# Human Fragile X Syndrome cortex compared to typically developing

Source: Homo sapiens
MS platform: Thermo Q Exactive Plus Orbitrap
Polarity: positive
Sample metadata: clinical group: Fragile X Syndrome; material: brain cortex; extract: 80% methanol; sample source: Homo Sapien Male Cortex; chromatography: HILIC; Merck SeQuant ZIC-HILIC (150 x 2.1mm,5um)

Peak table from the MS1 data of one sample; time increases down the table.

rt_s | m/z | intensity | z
457 | 384.149 | 4.9e4 | -
458 | 333.213 | 1.4e5 | -
458 | 112.095 | 1.0e5 | -
458 | 815.597 | 9.9e4 | -
458 | 218.048 | 7.7e4 | -
458 | 107.071 | 6.5e4 | -
458 | 802.164 | 6.2e4 | -
458 | 82.066 | 6.0e4 | -
458 | 118.082 | 5.8e4 | -
460 | 241.129 | 5.7e5 | -
460 | 275.135 | 5.6e5 | -
460 | 174.087 | 4.2e5 | -
460 | 351.158 | 3.6e5 | -
460 | 221.042 | 2.0e5 | -
460 | 747.885 | 1.8e5 | -
460 | 212.064 | 1.6e5 | -
460 | 747.467 | 1.5e5 | -
460 | 97.992 | 9.6e4 | -
460 | 131.162 | 7.5e4 | -
460 | 142.086 | 6.9e4 | -
460 | 192.050 | 5.8e4 | -
461 | 192.087 | 3.8e5 | -
461 | 87.045 | 2.6e5 | -
461 | 112.112 | 2.6e5 | -
461 | 690.356 | 2.5e5 | -
461 | 248.113 | 2.5e5 | -
461 | 747.717 | 2.0e5 | 3
461 | 230.186 | 1.9e5 | -
461 | 309.042 | 1.7e5 | -
461 | 249.037 | 1.5e5 | -
461 | 163.071 | 1.3e5 | -
461 | 346.124 | 1.0e5 | -
461 | 159.100 | 9.4e4 | -
461 | 187.071 | 8.5e4 | -
461 | 186.087 | 8.3e4 | -
461 | 150.112 | 7.0e4 | -
463 | 277.096 | 3.7e5 | -
463 | 236.113 | 2.5e5 | -
463 | 362.101 | 2.0e5 | -
463 | 287.060 | 1.8e5 | -
